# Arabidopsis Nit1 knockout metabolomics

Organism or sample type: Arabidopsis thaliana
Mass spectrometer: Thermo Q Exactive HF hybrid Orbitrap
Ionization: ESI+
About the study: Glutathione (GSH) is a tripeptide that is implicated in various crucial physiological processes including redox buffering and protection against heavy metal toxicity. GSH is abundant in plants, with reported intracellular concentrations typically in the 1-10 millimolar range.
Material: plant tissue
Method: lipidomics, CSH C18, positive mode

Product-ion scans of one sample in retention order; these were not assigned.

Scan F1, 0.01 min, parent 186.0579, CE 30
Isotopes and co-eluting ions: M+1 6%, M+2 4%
* 93.0574 -> 1
* 106.0653 -> 6
* 168.0478 -> 2
* 186.0583 -> 100

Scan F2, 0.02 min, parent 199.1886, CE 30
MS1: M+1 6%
* 74.0964 -> 2
* 80.9480 -> 1
* 100.0759 -> 1
* 199.1889 -> 100

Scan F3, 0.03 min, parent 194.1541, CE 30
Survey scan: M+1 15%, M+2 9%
* 98.0600 -> 1
* 104.0707 -> 2
* 135.0442 -> 4
* 194.1542 -> 100

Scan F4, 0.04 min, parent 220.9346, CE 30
* 90.9768 -> 100

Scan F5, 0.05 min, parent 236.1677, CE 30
* 104.0707 -> 100
* 133.1047 -> 11
* 135.0838 -> 5
* 141.0002 -> 11
* 171.1203 -> 19
* 219.0480 -> 49
* 236.1677 -> 48

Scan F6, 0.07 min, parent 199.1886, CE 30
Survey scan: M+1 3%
* 74.0965 -> 1
* 80.9479 -> 1
* 199.1889 -> 100

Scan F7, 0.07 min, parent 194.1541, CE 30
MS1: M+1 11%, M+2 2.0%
* 98.0600 -> 1
* 104.0708 -> 2
* 135.0443 -> 5
* 194.1541 -> 100

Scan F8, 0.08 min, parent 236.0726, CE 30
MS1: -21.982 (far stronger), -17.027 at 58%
* 104.0708 -> 100
* 133.1047 -> 13
* 135.0839 -> 6
* 141.0006 -> 16
* 171.1205 -> 16
* 219.0476 -> 56
* 236.0724 -> 11

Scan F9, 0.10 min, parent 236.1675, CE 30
* 104.0707 -> 100
* 133.1040 -> 15
* 135.0834 -> 13
* 141.0004 -> 6
* 171.1198 -> 17
* 219.0475 -> 46
* 236.1673 -> 43

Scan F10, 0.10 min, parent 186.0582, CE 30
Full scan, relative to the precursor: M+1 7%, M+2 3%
* 93.0573 -> 1
* 106.0652 -> 7
* 168.0477 -> 2
* 186.0583 -> 100

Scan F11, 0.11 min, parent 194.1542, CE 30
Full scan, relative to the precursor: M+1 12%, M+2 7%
* 98.0600 -> 1
* 104.0704 -> 1
* 135.0441 -> 4
* 194.1541 -> 100

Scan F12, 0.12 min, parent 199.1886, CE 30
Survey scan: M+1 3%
* 74.0965 -> 2
* 80.9479 -> 1
* 199.1889 -> 100

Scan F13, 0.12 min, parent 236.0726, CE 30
* 90.9766 -> 5
* 95.0490 -> 4
* 104.0707 -> 100
* 133.1049 -> 15
* 141.0004 -> 13
* 171.1203 -> 22
* 217.8873 -> 5
* 219.0477 -> 52
* 236.0717 -> 7

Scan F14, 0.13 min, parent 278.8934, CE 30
* 80.9480 -> 12
* 149.0236 -> 100

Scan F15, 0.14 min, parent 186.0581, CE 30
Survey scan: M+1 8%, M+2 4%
* 93.0574 -> 1
* 106.0653 -> 6
* 168.0480 -> 2
* 186.0583 -> 100

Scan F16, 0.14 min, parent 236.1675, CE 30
* 104.0708 -> 100
* 133.1045 -> 14
* 135.0835 -> 6
* 141.0007 -> 12
* 171.1201 -> 20
* 219.0476 -> 51
* 236.1685 -> 45

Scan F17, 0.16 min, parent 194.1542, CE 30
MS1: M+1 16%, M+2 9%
* 98.0600 -> 1
* 104.0707 -> 2
* 135.0443 -> 5
* 194.1542 -> 100

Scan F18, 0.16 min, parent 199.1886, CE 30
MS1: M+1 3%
* 74.0966 -> 2
* 80.9480 -> 1
* 199.1890 -> 100

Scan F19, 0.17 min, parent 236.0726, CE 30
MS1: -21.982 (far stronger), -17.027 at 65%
* 104.0708 -> 100
* 133.1039 -> 12
* 135.0841 -> 5
* 141.0008 -> 10
* 171.1207 -> 19
* 219.0480 -> 58
* 236.0721 -> 15

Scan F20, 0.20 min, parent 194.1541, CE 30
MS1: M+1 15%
* 98.0600 -> 1
* 104.0706 -> 1
* 135.0442 -> 5
* 194.1541 -> 100

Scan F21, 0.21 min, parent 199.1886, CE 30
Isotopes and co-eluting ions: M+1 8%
* 74.0965 -> 1
* 80.9479 -> 1
* 100.0756 -> 1
* 199.1889 -> 100

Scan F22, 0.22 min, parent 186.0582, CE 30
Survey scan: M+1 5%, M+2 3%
* 93.0574 -> 1
* 106.0652 -> 6
* 168.0479 -> 2
* 186.0582 -> 100

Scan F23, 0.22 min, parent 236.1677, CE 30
* 104.0707 -> 100
* 133.1043 -> 11
* 141.0002 -> 12
* 171.1189 -> 20
* 219.0476 -> 53
* 236.1677 -> 42

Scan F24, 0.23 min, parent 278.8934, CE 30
* 80.9480 -> 11
* 149.0235 -> 100

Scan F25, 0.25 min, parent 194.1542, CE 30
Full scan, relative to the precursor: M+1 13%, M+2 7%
* 98.0602 -> 1
* 104.0707 -> 1
* 135.0442 -> 4
* 194.1542 -> 100

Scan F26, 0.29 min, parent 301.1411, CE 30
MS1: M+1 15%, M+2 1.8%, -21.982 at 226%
* 106.0654 -> 1
* 164.9197 -> 1
* 218.1317 -> 1
* 218.1509 -> 1
* 283.1364 -> 1
* 301.1433 -> 100

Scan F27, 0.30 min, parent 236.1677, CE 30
* 104.0707 -> 100
* 133.1046 -> 16
* 135.0837 -> 4
* 141.0007 -> 11
* 171.1208 -> 17
* 219.0480 -> 48
* 219.2315 -> 6
* 236.1674 -> 41

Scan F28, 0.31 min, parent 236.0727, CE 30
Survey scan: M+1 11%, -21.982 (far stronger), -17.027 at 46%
* 104.0707 -> 100
* 133.1042 -> 7
* 135.0838 -> 4
* 141.0008 -> 14
* 171.1200 -> 15
* 219.0474 -> 59
* 236.0710 -> 13

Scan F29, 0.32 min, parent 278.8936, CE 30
* 80.9480 -> 12
* 149.0235 -> 100

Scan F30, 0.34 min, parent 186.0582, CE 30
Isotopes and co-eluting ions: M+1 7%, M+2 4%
* 93.0574 -> 1
* 106.0653 -> 6
* 168.0478 -> 2
* 186.0583 -> 100

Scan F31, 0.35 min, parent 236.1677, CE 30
* 104.0708 -> 100
* 133.1044 -> 12
* 135.0832 -> 6
* 141.0011 -> 4
* 171.1199 -> 22
* 219.0474 -> 41
* 236.1677 -> 42

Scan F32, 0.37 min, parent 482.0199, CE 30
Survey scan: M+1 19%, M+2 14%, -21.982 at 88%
* 104.9925 -> 12
* 142.9387 -> 100
* 165.0134 -> 5
* 200.0182 -> 5
* 241.0120 -> 15
* 319.9676 -> 4
* 336.9640 -> 6
* 482.0202 -> 53

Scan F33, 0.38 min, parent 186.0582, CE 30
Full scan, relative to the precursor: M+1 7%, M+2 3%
* 93.0573 -> 1
* 106.0652 -> 6
* 168.0478 -> 2
* 186.0582 -> 100

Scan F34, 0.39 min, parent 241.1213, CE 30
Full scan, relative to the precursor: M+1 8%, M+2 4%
* 196.0640 -> 100

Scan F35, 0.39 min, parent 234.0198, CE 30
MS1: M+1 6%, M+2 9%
* 215.1109 -> 3
* 234.0200 -> 100

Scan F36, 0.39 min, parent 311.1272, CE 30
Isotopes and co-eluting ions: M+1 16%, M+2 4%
* 70.0653 -> 15
* 116.0708 -> 100
* 196.0641 -> 37

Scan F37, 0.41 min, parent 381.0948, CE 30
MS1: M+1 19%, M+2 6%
* 87.9118 -> 93
* 243.8647 -> 100
* 245.0882 -> 87
* 270.3278 -> 100

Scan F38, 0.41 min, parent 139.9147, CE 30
* 106.5099 -> 65
* 120.6060 -> 100
* 136.1379 -> 66

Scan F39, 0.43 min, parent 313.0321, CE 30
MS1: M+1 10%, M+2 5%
* 89.2649 -> 2
* 117.6603 -> 2
* 119.5491 -> 2
* 145.7457 -> 3
* 196.8424 -> 3
* 220.1562 -> 5
* 225.5851 -> 3
* 279.5244 -> 2
* 313.0323 -> 100

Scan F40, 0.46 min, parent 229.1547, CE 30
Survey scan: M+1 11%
* 83.0856 -> 9
* 84.0445 -> 20
* 95.0855 -> 4
* 100.1122 -> 100
* 109.1013 -> 49
* 130.0500 -> 30
* 155.1067 -> 7
* 173.1174 -> 19
* 183.1494 -> 20
* 212.1283 -> 68
* 229.1569 -> 73

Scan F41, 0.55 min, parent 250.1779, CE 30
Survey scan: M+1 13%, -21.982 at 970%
* 218.0144 -> 1
* 250.1780 -> 100

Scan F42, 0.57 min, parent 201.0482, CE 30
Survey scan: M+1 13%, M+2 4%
* 201.0038 -> 1
* 201.0483 -> 100
* 201.0835 -> 1
* 201.0922 -> 1

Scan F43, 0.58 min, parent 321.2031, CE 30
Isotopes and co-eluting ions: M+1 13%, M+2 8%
* 88.0758 -> 7
* 88.1122 -> 100

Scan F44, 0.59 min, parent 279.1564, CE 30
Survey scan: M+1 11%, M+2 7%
* 149.0235 -> 100
* 170.1001 -> 19
* 201.0466 -> 5
* 219.0572 -> 9
* 234.0984 -> 70

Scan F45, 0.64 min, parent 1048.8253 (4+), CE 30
* 70.0653 -> 74
* 72.0810 -> 50
* 86.0965 -> 61
* 120.0810 -> 77
* 183.1495 -> 60
* 211.1444 -> 63
* 360.1225 -> 60
* 866.3726 -> 100
* 867.3752 -> 40
* 928.8754 -> 46
* 929.2059 -> 37
* 1103.6204 -> 41
* 1238.2053 -> 45
* 1392.7939 -> 37

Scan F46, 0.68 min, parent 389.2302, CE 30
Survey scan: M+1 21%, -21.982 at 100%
* 219.2316 -> 1
* 389.2302 -> 100

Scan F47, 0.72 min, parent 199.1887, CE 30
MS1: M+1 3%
* 74.0965 -> 1
* 83.0856 -> 1
* 84.9597 -> 2
* 100.0758 -> 1
* 199.1888 -> 100

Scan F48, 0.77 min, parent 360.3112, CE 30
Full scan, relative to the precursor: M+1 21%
* 135.1169 -> 83
* 191.1792 -> 88
* 219.1868 -> 100

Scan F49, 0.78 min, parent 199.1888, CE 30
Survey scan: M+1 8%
* 74.0966 -> 1
* 84.9598 -> 1
* 199.1889 -> 100

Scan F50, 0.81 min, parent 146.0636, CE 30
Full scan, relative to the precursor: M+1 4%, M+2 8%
* 75.3092 -> 92
* 78.7991 -> 86
* 86.4798 -> 87
* 88.4155 -> 100
* 98.7630 -> 94

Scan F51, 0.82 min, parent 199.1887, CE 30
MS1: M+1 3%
* 74.0964 -> 1
* 84.9598 -> 1
* 199.1889 -> 100

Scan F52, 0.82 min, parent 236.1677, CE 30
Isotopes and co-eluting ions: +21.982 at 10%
* 104.0708 -> 100
* 133.1044 -> 10
* 135.0842 -> 4
* 141.0010 -> 11
* 171.1195 -> 17
* 219.0476 -> 47
* 219.2003 -> 4
* 236.1680 -> 35

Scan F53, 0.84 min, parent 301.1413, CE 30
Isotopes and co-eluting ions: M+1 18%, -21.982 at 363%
* 80.9480 -> 1
* 106.0654 -> 2
* 173.1338 -> 1
* 192.9079 -> 1
* 209.0594 -> 1
* 219.1912 -> 1
* 219.2123 -> 2
* 223.0760 -> 4
* 281.0811 -> 1
* 301.1437 -> 100

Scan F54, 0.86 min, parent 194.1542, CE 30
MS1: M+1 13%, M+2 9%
* 98.0601 -> 1
* 104.0709 -> 1
* 135.0443 -> 5
* 194.1541 -> 100

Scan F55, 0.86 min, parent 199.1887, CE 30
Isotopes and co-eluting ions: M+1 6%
* 74.0966 -> 1
* 84.9598 -> 1
* 199.1890 -> 100

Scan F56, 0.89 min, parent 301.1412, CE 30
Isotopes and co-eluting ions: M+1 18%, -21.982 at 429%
* 82.9452 -> 1
* 89.8693 -> 1
* 106.0655 -> 1
* 119.1559 -> 1
* 153.0541 -> 1
* 215.7648 -> 2
* 251.3020 -> 1
* 301.1432 -> 100

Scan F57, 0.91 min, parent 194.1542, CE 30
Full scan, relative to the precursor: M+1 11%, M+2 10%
* 98.0600 -> 1
* 104.0711 -> 2
* 135.0441 -> 5
* 194.1541 -> 100

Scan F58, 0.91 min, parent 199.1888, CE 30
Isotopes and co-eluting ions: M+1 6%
* 74.0965 -> 1
* 84.9596 -> 1
* 199.1889 -> 100

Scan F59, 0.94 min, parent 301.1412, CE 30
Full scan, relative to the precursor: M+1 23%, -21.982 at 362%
* 70.0388 -> 1
* 107.0684 -> 1
* 155.9624 -> 1
* 219.2059 -> 2
* 220.1298 -> 1
* 301.1434 -> 100

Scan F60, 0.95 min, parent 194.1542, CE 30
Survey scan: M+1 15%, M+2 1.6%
* 98.0601 -> 2
* 104.0707 -> 2
* 129.0728 -> 1
* 135.0441 -> 5
* 194.1541 -> 100
